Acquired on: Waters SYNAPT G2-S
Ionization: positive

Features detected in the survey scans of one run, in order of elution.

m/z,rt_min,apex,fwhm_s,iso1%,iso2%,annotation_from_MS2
363.144,3.83,5.1e5,15,17,3,C19H23O7+
159.117,3.83,3.0e5,12,10,-,
381.154,3.83,7.2e4,15,18,4,
819.303,3.83,6.0e4,12,-,-,
345.134,3.83,3.5e4,15,-,-,
117.070,3.83,2.2e4,12,-,-,
281.117,3.83,2.2e4,20,-,-,
299.128,3.83,2.2e4,15,-,-,
327.123,3.83,1.8e4,15,-,-,
130.066,3.83,1.6e4,20,-,-,
271.133,3.83,1.6e4,15,-,-,
302.196,3.83,1.4e4,20,-,-,
403.136,3.83,1.4e4,15,23,-,
199.112,3.83,1.4e4,15,-,-,
219.060,3.83,1.3e4,15,22,-,
253.123,3.83,1.3e4,15,-,-,
210.055,3.83,1.3e4,15,21,-,
227.107,3.83,1.2e4,15,-,-,
443.128,3.83,1.0e4,15,-,-,
317.138,3.83,1.0e4,12,21,-,
283.133,3.83,9.5e3,20,-,-,
835.270,3.83,9.2e3,17,-,-,
377.090,3.83,8.9e3,15,-,-,
201.127,3.83,8.6e3,24,-,-,
171.117,3.83,8.6e3,15,-,-,
205.123,3.83,8.4e3,12,-,-,
438.122,3.83,8.0e3,12,17,-,
129.070,3.83,7.8e3,15,-,-,
394.034,3.83,6.3e3,12,-,-,
131.086,3.83,6.1e3,15,-,-,
128.063,3.83,6.1e3,15,-,-,
237.128,3.83,5.3e3,20,-,-,
328.212,3.83,4.9e3,20,-,-,
172.976,3.83,4.3e3,15,-,-,
255.138,3.83,4.1e3,32,-,-,
303.137,3.83,3.6e3,28,-,-,
383.131,3.89,7.6e4,17,16,-,
417.115,3.89,9.5e3,17,-,-,
259.095,3.89,6.5e3,17,-,-,
207.101,3.89,6.4e3,17,-,-,
131.050,3.95,1.1e5,12,-,-,C9H7O+
103.055,3.95,6.9e4,12,-,-,
449.141,3.95,5.9e4,25,-,-,
483.147,3.95,1.8e4,20,26,-,
233.117,3.95,1.1e4,15,-,-,
273.076,3.95,1.1e4,20,-,-,
425.144,3.95,9.7e3,25,24,-,
118.066,3.95,7.5e3,15,-,-,
265.105,3.95,6.9e3,32,-,-,
251.126,3.95,5.5e3,15,-,-,
407.133,3.95,5.3e3,15,-,-,
481.131,3.95,5.2e3,15,-,-,
193.121,3.95,5.0e3,15,-,-,
137.060,3.95,4.8e3,25,-,-,
433.110,3.95,3.9e3,25,-,-,
185.116,4.03,4.1e3,20,-,-,
421.147,4.08,9.5e5,17,18,-,
245.115,4.08,2.1e5,17,-,-,
159.117,4.08,1.9e5,17,12,-,C12H15+
205.123,4.08,1.2e5,17,-,-,
163.076,4.08,7.6e4,17,10,-,
117.071,4.08,6.3e4,17,10,-,
381.154,4.08,4.1e4,17,19,-,
177.128,4.08,1.9e4,17,-,-,
107.050,4.08,1.7e4,17,-,-,
443.129,4.08,1.4e4,17,24,-,
131.086,4.08,1.2e4,17,-,-,
147.081,4.08,1.2e4,17,-,-,
129.070,4.08,1.1e4,17,-,-,
177.091,4.08,1.1e4,17,-,-,
115.055,4.08,1.1e4,17,-,-,
317.138,4.08,1.0e4,25,-,-,
119.086,4.08,9.9e3,17,-,-,
452.076,4.08,9.6e3,17,29,-,
299.128,4.08,8.7e3,17,-,-,
128.063,4.08,6.6e3,17,-,-,
833.281,4.08,5.3e3,17,-,-,
183.117,4.08,5.2e3,32,-,-,
311.146,4.08,5.1e3,17,-,-,
105.071,4.08,4.2e3,17,-,-,
394.034,4.08,3.6e3,13,-,-,
219.102,4.17,2.3e4,20,-,-,
471.184,4.17,3.7e3,25,-,-,
435.126,4.22,3.8e5,17,18,4,
395.134,4.22,1.3e5,17,17,4,
191.107,4.22,1.1e5,17,12,-,
369.152,4.22,4.6e4,17,17,-,
377.123,4.22,2.2e4,17,22,-,
847.261,4.22,2.0e4,17,-,-,
359.112,4.22,1.6e4,17,19,-,
451.098,4.22,1.6e4,17,21,6,
226.049,4.22,9.3e3,17,22,-,
331.118,4.22,7.5e3,17,-,-,
417.115,4.22,7.5e3,17,-,-,
333.131,4.22,7.5e3,12,-,-,
173.097,4.22,7.4e3,20,-,-,
317.070,4.22,6.0e3,17,-,-,
457.108,4.22,5.7e3,17,22,-,
303.123,4.22,4.8e3,17,-,-,
349.128,4.22,4.6e3,28,29,-,
413.266,4.22,4.0e3,114,27,-,
505.240,4.30,1.2e4,15,-,-,
239.140,4.30,8.0e3,17,-,-,
507.082,4.30,3.9e3,28,-,-,
274.202,4.36,3.4e4,20,-,-,
303.196,4.42,1.2e4,24,-,-,
285.185,4.42,1.1e4,20,-,-,
315.129,4.42,6.8e3,20,-,-,
369.152,4.50,1.9e6,13,15,-,C16H26NaO8+
293.147,4.50,7.9e5,12,12,-,
271.165,4.50,2.4e5,12,13,-,
311.149,4.50,2.0e5,28,15,-,C16H23O6+
385.125,4.50,5.2e4,20,-,-,
265.144,4.50,5.0e4,13,-,-,
130.050,4.50,5.0e4,12,-,-,
135.117,4.50,4.9e4,17,-,-,
254.139,4.50,3.2e4,17,-,-,
107.086,4.50,3.2e4,13,-,-,
153.128,4.50,3.0e4,20,-,-,
129.067,4.50,2.7e4,17,-,-,
193.120,4.50,2.6e4,13,-,-,
247.133,4.50,2.5e4,17,-,-,
147.077,4.50,2.5e4,12,-,-,
283.154,4.50,2.2e4,17,-,-,
275.127,4.50,2.0e4,13,-,-,
125.097,4.50,1.6e4,17,-,-,
193.063,4.50,1.6e4,13,-,-,
184.057,4.50,1.4e4,13,-,-,
391.134,4.50,1.1e4,17,-,-,
118.066,4.50,9.0e3,17,-,-,
231.138,4.50,8.7e3,20,-,-,
229.122,4.50,8.3e3,20,-,-,
257.118,4.50,7.7e3,25,-,-,
276.121,4.50,6.8e3,20,-,-,
249.149,4.50,6.8e3,20,-,-,
105.071,4.50,6.7e3,17,-,-,
219.138,4.50,6.3e3,25,-,-,
141.019,4.50,5.7e3,17,-,-,
123.081,4.50,5.4e3,25,-,-,
223.133,4.50,5.3e3,20,-,-,
163.112,4.50,5.1e3,17,-,-,
281.077,4.50,5.0e3,13,-,-,
431.122,4.50,4.6e3,17,-,-,
205.123,4.50,4.6e3,13,-,-,
201.128,4.50,4.3e3,25,-,-,
147.117,4.50,3.7e3,17,-,-,
143.086,4.50,3.7e3,17,-,-,
435.126,4.56,3.7e5,17,17,-,
219.102,4.56,1.1e5,17,14,-,C13H15O3+
259.094,4.56,9.2e4,17,-,-,
421.147,4.56,8.5e4,17,18,-,
429.173,4.56,6.1e4,17,-,-,
191.107,4.56,5.3e4,17,13,-,
177.128,4.56,3.5e4,17,-,-,
275.060,4.56,3.2e4,17,-,-,
430.174,4.56,3.1e4,17,18,-,
451.099,4.56,2.8e4,13,19,10,
145.102,4.56,2.5e4,17,11,-,
159.117,4.56,2.5e4,17,12,-,
117.071,4.56,2.2e4,17,-,-,
163.076,4.56,1.7e4,17,-,-,
245.115,4.56,1.7e4,17,-,-,
173.097,4.56,1.1e4,17,-,-,
107.050,4.56,6.3e3,17,-,-,
466.056,4.56,6.3e3,17,-,-,
253.142,4.56,6.0e3,20,-,-,
119.086,4.56,5.8e3,13,-,-,
237.112,4.56,5.5e3,17,-,-,
197.081,4.56,5.1e3,21,-,-,
149.133,4.56,5.0e3,12,-,-,
469.204,4.56,4.3e3,25,-,-,
445.147,4.56,3.9e3,20,-,-,
369.152,4.78,5.6e5,15,15,-,C16H26NaO8+
193.062,4.78,2.4e4,15,-,-,
385.123,4.78,2.2e4,15,-,-,
293.138,4.78,2.0e4,12,-,-,
391.134,4.78,1.7e4,15,-,-,
135.117,4.78,1.2e4,15,-,-,
265.144,4.78,1.2e4,23,-,-,
184.057,4.78,1.1e4,15,-,-,
107.086,4.78,9.8e3,15,-,-,
193.121,4.78,9.7e3,15,-,-,
286.202,4.78,8.6e3,20,-,-,
247.133,4.78,8.1e3,23,-,-,
400.082,4.78,7.9e3,23,-,-,
153.128,4.78,7.4e3,15,-,-,
283.154,4.78,6.5e3,20,-,-,
431.122,4.78,6.5e3,15,-,-,
328.212,4.83,8.6e3,16,-,-,
180.102,4.97,4.3e3,16,-,-,
330.228,5.03,2.0e5,16,-,-,
449.178,5.03,7.8e3,12,-,-,
253.144,5.03,4.1e3,25,-,-,
137.988,5.03,3.9e3,195,-,-,
303.087,5.11,1.6e5,16,15,2,
501.100,5.11,4.3e4,21,21,5,C22H22NaO12+
267.121,5.11,2.8e4,16,-,-,
325.068,5.11,1.1e4,21,-,-,
177.055,5.11,6.7e3,21,-,-,
153.019,5.11,5.2e3,21,-,-,
517.071,5.11,4.8e3,21,-,-,
203.107,5.11,4.6e3,16,-,-,
532.029,5.11,4.4e3,21,-,-,
209.117,5.11,3.6e3,21,-,-,
421.147,5.17,2.0e4,16,20,-,
403.136,5.17,3.8e3,12,-,-,
461.106,5.24,7.9e3,12,-,-,
450.177,5.24,4.0e3,16,-,-,C22H28NO9+
195.912,5.24,3.9e3,81,-,-,
286.202,5.36,7.9e5,12,14,-,
227.128,5.36,2.6e4,12,-,-,
407.166,5.36,4.8e3,15,-,-,
249.110,5.36,4.3e3,16,-,-,
330.228,5.50,3.2e4,12,-,-,
463.157,5.57,1.3e5,12,20,-,C21H28NaO10+
151.076,5.57,4.2e4,12,-,-,
170.060,5.57,3.1e4,25,-,-,
247.133,5.57,1.6e4,16,-,-,
479.127,5.57,1.5e4,21,-,-,
281.117,5.57,6.7e3,16,19,-,
299.127,5.57,6.0e3,16,-,-,
229.123,5.57,5.1e3,16,-,-,
485.140,5.57,4.5e3,25,-,-,
255.211,5.57,4.2e3,21,-,-,
123.081,5.57,4.2e3,16,-,-,
421.147,5.63,9.5e4,16,20,-,
363.144,5.63,3.1e4,20,21,4,C19H23O7+
159.117,5.63,2.8e4,20,12,-,
443.129,5.63,5.5e3,33,-,-,
328.212,5.71,2.1e4,12,-,-,
407.167,5.71,4.6e3,15,-,-,
371.167,5.77,2.2e4,20,-,-,
286.201,5.83,1.1e5,12,-,-,
130.051,5.83,6.7e3,15,-,-,
245.115,5.91,3.3e4,13,-,-,
437.119,5.91,8.9e3,17,-,-,
163.076,5.91,5.6e3,17,-,-,
285.185,5.97,6.1e4,25,-,-,
372.238,5.97,1.0e4,12,-,-,
463.157,5.97,8.5e3,17,21,-,
227.144,5.97,8.2e3,32,-,-,
199.148,5.97,7.4e3,33,-,-,
423.164,5.97,7.4e3,20,-,-,
245.154,5.97,5.3e3,25,-,-,
431.182,5.97,4.9e3,29,-,-,
267.174,5.97,4.7e3,29,-,-,
197.132,5.97,4.4e3,29,-,-,
365.193,5.97,4.3e3,25,-,-,
183.117,5.97,3.9e3,17,-,-,
141.070,5.97,3.6e3,37,-,-,
330.228,6.05,9.4e4,20,-,-,
288.217,6.05,6.1e4,25,-,-,
287.126,6.05,1.8e4,25,-,-,
329.175,6.05,1.7e4,17,-,-,
298.201,6.05,1.3e4,12,-,-,
369.152,6.05,1.1e4,29,-,-,
203.107,6.05,9.4e3,17,-,-,
527.187,6.05,7.9e3,25,-,-,
180.102,6.05,5.5e3,24,-,-,
469.203,6.05,5.4e3,22,-,-,
247.133,6.05,5.4e3,22,-,-,
477.173,6.05,5.2e3,17,-,-,
455.224,6.11,2.3e4,20,-,-,
435.198,6.11,1.5e4,17,-,-,
400.269,6.11,1.0e4,20,-,-,
201.164,6.11,6.6e3,17,-,-,
310.201,6.19,1.6e6,24,18,-,
159.117,6.19,5.4e5,16,10,-,
163.076,6.19,2.9e5,12,-,-,C10H11O2+
205.123,6.19,2.7e5,20,-,-,
245.115,6.19,2.4e5,16,12,-,
347.222,6.19,1.8e5,20,-,-,
117.071,6.19,1.8e5,16,-,-,
563.246,6.19,1.1e5,32,26,-,
464.191,6.19,7.3e4,20,39,-,
331.227,6.19,5.7e4,34,22,-,
131.086,6.19,4.2e4,16,-,-,
177.091,6.19,4.2e4,16,-,-,
251.128,6.19,4.0e4,24,14,-,
115.055,6.19,3.7e4,16,-,-,
119.086,6.19,3.6e4,16,-,-,
147.081,6.19,2.6e4,16,-,-,
129.070,6.19,2.3e4,16,-,-,
271.206,6.19,1.9e4,29,24,-,
128.062,6.19,1.7e4,16,-,-,
273.109,6.19,1.7e4,25,-,-,
349.236,6.19,1.5e4,34,-,-,
105.070,6.19,1.4e4,16,-,-,
145.065,6.19,1.4e4,12,-,-,
455.189,6.19,1.3e4,16,-,-,
247.094,6.19,1.1e4,16,-,-,
332.184,6.19,1.1e4,16,22,-,
317.211,6.19,9.9e3,29,-,-,
299.201,6.19,9.6e3,20,-,-,
269.190,6.19,8.5e3,16,-,-,
135.081,6.19,8.2e3,16,-,-,
187.112,6.19,8.1e3,20,-,-,
157.102,6.19,6.3e3,16,-,-,
203.071,6.19,5.5e3,25,-,-,
161.096,6.19,5.4e3,16,-,-,
324.181,6.19,5.3e3,16,-,-,
207.102,6.19,4.9e3,25,-,-,
249.111,6.19,4.9e3,16,-,-,
143.086,6.19,4.5e3,41,-,-,
508.260,6.19,4.2e3,37,-,-,
118.066,6.19,4.1e3,33,-,-,
300.217,6.25,5.1e5,17,-,-,C16H30NO4+
419.131,6.25,1.3e4,17,-,-,
449.178,6.25,9.4e3,25,-,-,
314.221,6.25,8.5e3,25,-,-,
351.142,6.25,8.2e3,12,-,-,
291.120,6.25,8.0e3,24,-,-,
217.032,6.25,7.0e3,17,-,-,
486.173,6.25,5.3e3,42,28,-,
379.137,6.25,4.8e3,20,-,-,
263.126,6.25,4.7e3,29,-,-,
175.112,6.25,4.5e3,20,-,-,
527.244,6.25,3.7e3,21,-,-,
565.261,6.31,2.1e5,12,-,-,C27H42NaO11+
259.094,6.31,5.3e4,12,-,-,C13H16NaO4+
295.206,6.31,1.9e4,24,-,-,
526.271,6.31,8.2e3,21,-,-,
145.102,6.31,8.1e3,21,-,-,
411.162,6.31,7.5e3,29,29,-,
333.242,6.31,7.2e3,25,-,-,
297.167,6.31,6.3e3,21,-,-,
171.081,6.31,4.5e3,33,-,-,
409.147,6.31,4.2e3,24,-,-,
173.096,6.31,4.1e3,16,-,-,
297.221,6.31,3.6e3,33,-,-,
217.087,6.31,3.6e3,21,-,-,
493.167,6.39,4.0e4,13,-,-,
365.120,6.39,2.8e4,17,-,-,
288.159,6.39,2.5e4,24,-,-,
505.241,6.39,2.4e4,21,32,-,
285.182,6.39,2.1e4,17,-,-,
219.102,6.39,2.0e4,21,-,-,
253.195,6.39,9.7e3,25,23,-,
191.107,6.39,9.6e3,17,-,-,
177.128,6.39,8.5e3,17,-,-,
149.096,6.39,7.9e3,25,-,-,
121.102,6.39,7.8e3,29,-,-,
461.178,6.39,5.9e3,13,-,-,
359.262,6.39,5.3e3,25,-,-,
189.090,6.39,5.2e3,29,-,-,
531.204,6.39,3.6e3,20,-,-,
367.136,6.45,4.6e4,12,18,-,
290.142,6.45,2.7e4,36,-,-,
289.218,6.45,1.8e4,25,-,-,
274.144,6.45,1.4e4,25,-,-,
398.254,6.45,1.1e4,17,-,-,
199.022,6.45,7.6e3,46,-,-,
123.117,6.45,7.2e3,22,-,-,
275.127,6.45,6.8e3,25,-,-,
169.123,6.45,5.4e3,33,-,-,
281.172,6.45,4.7e3,22,-,-,
235.132,6.45,4.3e3,37,-,-,
327.144,6.45,4.0e3,24,-,-,
457.204,6.53,3.3e4,20,-,-,
354.227,6.53,1.2e4,17,-,-,
253.143,6.53,9.8e3,20,15,-,
165.092,6.53,8.5e3,17,-,-,
453.172,6.53,8.3e3,17,-,-,
197.081,6.53,7.5e3,17,-,-,
289.105,6.53,7.4e3,34,-,-,
463.232,6.53,5.8e3,20,-,-,
287.201,6.53,5.3e3,17,-,-,
353.157,6.53,5.2e3,17,-,-,
476.191,6.53,5.1e3,17,-,-,
237.147,6.53,5.0e3,20,-,-,
360.274,6.53,4.9e3,29,-,-,
349.199,6.53,4.8e3,12,-,-,
293.136,6.53,4.6e3,22,-,-,
389.119,6.53,4.1e3,29,-,-,
292.158,6.53,3.8e3,29,-,-,
381.190,6.53,3.8e3,20,-,-,
344.243,6.59,4.7e4,17,-,-,
400.269,6.59,2.3e4,17,-,-,
453.209,6.59,1.6e4,17,24,-,
291.120,6.59,1.6e4,25,-,-,
412.284,6.59,1.3e4,17,22,-,
435.198,6.59,1.2e4,17,-,-,
413.178,6.59,1.0e4,41,28,-,
529.261,6.59,5.1e3,24,-,-,
372.274,6.59,4.8e3,29,-,-,
437.178,6.59,4.3e3,34,-,-,
337.253,6.59,3.7e3,33,-,-,
507.253,6.59,3.6e3,37,-,-,
302.233,6.67,3.4e5,12,-,-,
567.205,6.67,7.6e4,16,25,6,C25H36NaO13+
153.128,6.67,3.9e3,24,-,-,
371.257,6.67,3.6e3,29,-,-,
430.295,6.73,1.7e4,24,-,-,
549.267,6.73,8.5e3,12,-,-,
439.193,6.73,7.0e3,42,-,-,
163.076,6.73,5.3e3,17,-,-,
205.122,6.73,4.6e3,17,-,-,
314.233,6.79,1.1e6,16,16,-,
356.243,6.79,1.7e5,20,18,-,C19H34NO5+
451.193,6.79,1.4e4,16,25,-,
